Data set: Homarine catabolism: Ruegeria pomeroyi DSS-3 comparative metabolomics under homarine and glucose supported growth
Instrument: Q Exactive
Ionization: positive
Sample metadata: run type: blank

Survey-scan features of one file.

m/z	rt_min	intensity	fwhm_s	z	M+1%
144.1131	24.25	9.5e4	11	-	-
241.1547	24.25	4.4e4	47	-	-
211.9521	24.25	3.5e4	42	-	-
101.9847	24.25	2.9e4	83	-	-
118.1058	24.25	2.6e4	8	-	-
171.1241	24.25	2.5e4	11	-	-
108.0579	24.25	2.5e4	68	-	-
277.0982	24.25	2.3e4	17	-	-
88.0399	24.25	2.1e4	10	-	-
171.1379	24.25	2.0e4	10	-	-
119.0398	24.26	1.4e5	126	-	-
96.0530	24.26	4.5e4	22	-	-
157.0860	24.26	2.1e4	20	-	-
171.0877	24.26	2.0e4	6	-	-
157.9795	24.28	3.4e4	64	-	-
199.9964	24.28	1.9e4	40	-	-
141.0139	24.28	1.9e4	18	-	-
185.1174	24.28	1.8e4	14	-	-
284.9880	24.30	4.2e4	124	-	-
318.1121	24.30	2.4e4	12	-	-
127.0752	24.30	2.4e4	11	-	-
157.1224	24.30	2.3e4	22	-	-
437.9246	24.30	1.9e4	4	-	-
99.0674	24.30	1.7e4	17	-	-
125.9864	24.31	4.8e4	52	-	-
123.0918	24.31	2.6e4	11	-	-
104.0903	24.33	1.0e5	17	-	-
90.5264	24.33	4.9e4	39	-	-
143.0927	24.33	3.4e4	16	-	-
91.0422	24.33	2.9e4	50	-	-
199.1190	24.33	2.4e4	12	-	-
60.0672	24.33	1.9e4	10	-	-
150.1278	24.33	1.9e4	8	-	-
136.0456	24.33	1.8e4	6	-	-
96.9578	24.34	1.1e5	150	-	-
173.9925	24.34	7.5e4	66	-	-
259.1475	24.34	3.3e4	17	-	-
86.0735	24.34	3.0e4	10	-	-
120.0447	24.34	2.6e4	9	-	-
143.1009	24.34	1.8e4	10	-	-
160.0229	24.36	3.5e4	20	-	-
167.0470	24.36	3.1e4	10	-	-
165.0510	24.36	3.0e4	53	-	-
137.0711	24.36	2.8e4	10	-	-
165.0637	24.36	2.8e4	24	-	-
70.0407	24.36	2.2e4	17	-	-
154.0862	24.36	1.9e4	9	-	-
112.0396	24.36	1.9e4	16	-	-
113.0348	24.36	1.7e4	14	-	-
155.9819	24.37	1.5e5	130	-	-
200.0341	24.37	3.0e4	18	-	-
187.0565	24.37	1.6e4	8	-	-
139.0978	24.39	1.5e5	7	-	-
174.0010	24.39	4.0e4	38	-	-
61.0510	24.39	4.0e4	29	-	-
222.0574	24.39	3.9e4	41	-	-
77.0393	24.39	3.7e4	22	-	-
195.0878	24.39	2.7e4	39	-	-
178.9031	24.39	2.5e4	10	-	-
185.1034	24.39	2.4e4	7	-	-
244.9347	24.39	2.2e4	9	-	-
234.0772	24.39	2.1e4	8	-	-
140.1183	24.40	3.2e4	21	-	-
89.0796	24.40	2.3e4	7	-	-
134.0713	24.40	1.8e4	7	-	-
129.0911	24.40	1.7e4	10	-	-
94.5460	24.42	3.2e4	27	-	-
234.1337	24.42	2.9e4	15	-	-
140.0669	24.42	2.7e4	48	-	-
199.1694	24.42	2.7e4	50	-	-
244.1907	24.42	2.5e4	10	-	-
150.0914	24.42	2.3e4	12	-	-
146.0299	24.42	1.9e4	6	-	-
62.0494	24.43	8.8e4	20	-	-
204.1238	24.43	3.1e4	9	-	-
146.0812	24.43	2.8e4	8	-	-
132.1020	24.43	2.6e4	16	-	-
183.1017	24.43	1.9e4	8	-	-
123.0073	24.45	4.1e4	28	-	-
184.0373	24.45	3.5e4	9	-	-
102.1282	24.45	2.7e4	19	-	-
113.0600	24.45	2.7e4	62	-	-
137.9808	24.45	2.3e4	14	-	-
225.2073	24.45	2.3e4	24	-	-
149.0598	24.45	2.1e4	6	-	-
109.0652	24.45	1.9e4	13	-	-
161.0591	24.47	4.3e4	53	-	-
127.0754	24.47	3.1e4	17	-	-
462.1463	24.47	3.0e4	37	-	-
206.9339	24.47	2.6e4	9	-	-
102.0684	24.47	2.5e4	16	-	-
198.1853	24.47	2.4e4	22	-	-
176.0255	24.47	2.3e4	29	-	-
226.1801	24.47	1.9e4	10	-	-
252.0456	24.48	3.3e4	40	-	-
218.9843	24.48	2.5e4	22	-	-
168.0438	24.50	2.3e4	13	-	-
199.9493	24.50	1.7e4	9	-	-
216.0114	24.50	1.5e4	6	-	-
185.0234	24.51	4.2e4	44	-	-
177.0721	24.51	3.4e4	38	-	-
187.9781	24.51	3.4e4	36	-	-
199.9963	24.51	2.8e4	8	-	-
108.0448	24.51	2.2e4	29	-	-
236.8973	24.53	4.0e4	25	-	-
156.9828	24.53	1.9e4	8	-	-
138.0342	24.54	4.3e4	64	-	-
91.5429	24.54	3.6e4	55	-	-
123.0807	24.54	3.5e4	20	-	-
247.9833	24.54	3.4e4	52	-	-
96.0813	24.54	3.3e4	24	-	-
259.0085	24.54	3.0e4	64	-	-
180.1244	24.54	2.9e4	25	-	-
102.0135	24.54	2.9e4	12	-	-
146.0812	24.54	2.6e4	23	-	-
150.0663	24.54	2.6e4	29	-	-
172.0968	24.54	2.5e4	17	-	-
327.9436	24.54	2.5e4	11	-	-
96.0240	24.54	2.2e4	8	-	-
203.9935	24.54	2.1e4	6	-	-
125.1075	24.54	2.0e4	12	-	-
184.0568	24.56	5.7e4	120	-	-
149.0559	24.56	2.3e4	8	-	-
139.1119	24.56	2.3e4	7	-	-
223.9867	24.57	3.2e4	53	-	-
158.1289	24.57	3.1e4	14	-	-
186.1489	24.57	2.4e4	20	-	-
196.0169	24.57	1.9e4	13	-	-
162.9291	24.59	1.2e5	283	-	-
99.5316	24.59	4.2e4	58	-	-
195.0654	24.59	3.5e4	63	-	-
122.5474	24.59	3.4e4	44	-	-
128.0194	24.59	3.3e4	38	-	-
108.0579	24.59	2.8e4	16	-	-
144.0655	24.59	2.5e4	17	-	-
140.9973	24.60	4.3e4	43	-	-
112.0954	24.60	4.1e4	10	-	-
297.9601	24.60	2.8e4	15	-	-
183.1018	24.60	2.7e4	5	-	-
195.0878	24.60	2.4e4	8	-	-
105.0452	24.60	2.0e4	7	-	-
100.0591	24.60	2.0e4	10	-	-
120.0327	24.62	3.9e4	22	-	-
170.1176	24.62	3.8e4	34	-	-
130.0500	24.62	3.1e4	37	-	-
201.0390	24.62	2.7e4	29	-	-
204.1238	24.62	2.6e4	22	-	-
120.0238	24.63	1.3e5	88	-	-
159.0077	24.63	3.4e4	33	-	-
437.9256	24.63	2.6e4	9	-	-
123.9224	24.63	1.6e4	5	-	-
153.0329	24.65	2.9e4	9	-	-
139.0503	24.65	2.6e4	34	-	-
152.0360	24.65	2.3e4	13	-	-
169.0459	24.66	8.2e4	85	-	-
226.7280	24.66	3.2e4	43	-	-
91.0547	24.66	3.0e4	19	-	-
136.0455	24.66	2.3e4	12	-	-
212.9385	24.66	2.3e4	16	-	-
178.9031	24.66	2.2e4	8	-	-
76.0650	24.66	2.2e4	4	-	-
120.9725	24.68	1.2e5	21	-	-
137.0502	24.68	9.3e4	96	-	-
86.0733	24.68	2.6e4	10	-	-
269.0109	24.68	2.3e4	10	-	-
109.0652	24.68	2.2e4	7	-	-
230.0647	24.68	2.0e4	7	-	-
130.9330	24.70	6.1e4	55	-	-
239.9642	24.70	5.1e4	128	-	-
85.0515	24.70	4.7e4	41	-	-
283.9540	24.70	3.2e4	30	-	-
158.1540	24.70	2.5e4	30	-	-
137.9839	24.71	1.5e5	24	-	-
137.0710	24.71	2.4e4	4	-	-
89.0602	24.71	2.0e4	14	-	-
107.0859	24.73	2.9e4	27	-	-
216.0116	24.73	2.3e4	13	-	-
184.1081	24.73	2.2e4	18	-	-
60.0815	24.73	1.9e4	16	-	-
151.1118	24.73	1.7e4	8	-	-
260.9122	24.74	4.2e4	40	-	-
165.0637	24.74	3.0e4	11	-	-
109.0400	24.74	2.2e4	7	-	-
180.9398	24.74	1.7e4	9	-	-
170.9254	24.76	3.4e4	45	-	-
119.0360	24.76	3.0e4	35	-	-
211.9522	24.76	2.6e4	14	-	-
97.0650	24.76	2.5e4	22	-	-
113.0793	24.76	2.1e4	6	-	-
122.9700	24.76	2.1e4	12	-	-
172.0968	24.76	1.8e4	4	-	-
154.9479	24.78	5.1e4	43	-	-
158.0150	24.78	3.8e4	66	-	-
100.0591	24.78	2.8e4	6	-	-
226.1802	24.79	2.3e4	11	-	-
151.0353	24.81	1.5e5	129	-	-
199.9964	24.81	2.6e4	16	-	-
150.1278	24.81	2.1e4	11	-	-
126.0415	24.81	1.9e4	5	-	-
152.1282	24.81	1.9e4	4	-	-
155.0928	24.82	1.0e5	36	-	-
127.0480	24.82	4.5e4	26	-	-
159.0078	24.82	4.0e4	7	-	-
172.9585	24.82	3.8e4	73	-	-
83.0152	24.82	3.4e4	27	-	-
105.0744	24.82	3.0e4	39	-	-
120.0789	24.82	2.9e4	9	-	-
225.2075	24.82	2.7e4	10	-	-
178.9031	24.82	2.2e4	5	-	-
304.2482	24.82	2.2e4	12	-	-
232.1137	24.82	2.2e4	6	-	-
144.1132	24.84	1.0e5	28	-	-
175.0391	24.84	5.1e4	59	-	-
122.0450	24.84	3.2e4	35	-	-
176.1030	24.84	2.8e4	15	-	-
184.0374	24.84	2.6e4	15	-	-
157.9795	24.84	2.2e4	8	-	-
327.9438	24.84	1.9e4	9	-	-
132.9660	24.85	3.9e4	38	-	-
101.9847	24.85	2.9e4	19	-	-
113.0601	24.85	2.6e4	5	-	-
181.1223	24.85	2.2e4	6	-	-
143.0303	24.87	3.2e4	64	-	-
153.0329	24.87	2.4e4	11	-	-
213.0985	24.88	6.1e4	44	-	-
104.9082	24.88	3.4e4	6	-	-
200.0341	24.88	3.1e4	27	-	-
134.0714	24.88	2.2e4	8	-	-
143.9969	24.90	4.0e4	52	-	-
234.1336	24.90	3.0e4	22	-	-
102.1282	24.90	3.0e4	11	-	-
119.0360	24.90	2.8e4	5	-	-
123.9217	24.90	2.1e4	14	-	-
197.9721	24.90	2.1e4	6	-	-
142.0545	24.91	6.9e4	6	-	-
161.9989	24.91	4.5e4	11	-	-
95.0444	24.91	4.2e4	8	-	-
259.1475	24.91	3.7e4	22	-	-
273.9602	24.91	2.4e4	18	-	-
179.0606	24.93	9.0e4	68	-	-
94.5464	24.93	3.2e4	12	-	-
198.1853	24.93	3.1e4	6	-	-
61.0292	24.93	2.0e4	13	-	-
96.0813	24.97	1.7e5	5	-	-
157.1085	24.97	1.7e5	4	-	-
163.0979	24.97	1.6e5	6	-	-
92.0348	24.97	1.4e5	49	-	-
184.1081	24.97	1.4e5	6	-	-
199.1191	24.97	1.2e5	6	-	-
185.1035	24.97	1.1e5	5	-	-
162.0873	24.97	9.5e4	5	-	-
160.0718	24.97	8.6e4	4	-	-
